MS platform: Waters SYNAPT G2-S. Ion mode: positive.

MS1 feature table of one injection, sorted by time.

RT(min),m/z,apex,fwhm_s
3.08,169.123,4.9e2,45
3.14,421.147,1.9e3,33
3.14,467.150,1.3e3,36
3.14,387.157,9.9e2,13
3.14,306.170,9.7e2,32
3.14,217.123,9.1e2,65
3.14,219.174,8.5e2,53
3.14,205.083,6.1e2,53
3.14,276.160,5.8e2,28
3.14,122.028,4.6e2,48
3.14,485.198,4.4e2,28
3.22,247.132,1.7e3,28
3.22,449.178,1.5e3,20
3.22,492.186,1.1e3,23
3.22,431.133,1.1e3,20
3.22,173.096,9.5e2,65
3.22,297.166,7.4e2,32
3.22,275.126,7.1e2,73
3.22,199.181,3.3e2,37
3.27,311.146,2.1e3,37
3.27,153.055,2.1e3,12
3.27,229.123,2.0e3,12
3.27,302.100,1.7e3,28
3.27,243.120,1.3e3,28
3.27,136.932,1.0e3,201
3.27,332.152,6.2e2,44
3.27,110.010,4.4e2,108
3.27,203.143,4.2e2,40
3.27,325.057,4.1e2,45
3.35,146.060,2.3e3,23
3.35,241.141,1.8e3,28
3.35,273.167,1.7e3,20
3.35,301.077,1.4e3,32
3.35,179.064,7.8e2,32
3.35,208.944,7.5e2,57
3.35,217.105,6.4e2,72
3.35,185.131,4.7e2,43
3.35,341.158,4.6e2,61
3.41,247.094,1.8e3,20
3.41,229.141,1.7e3,25
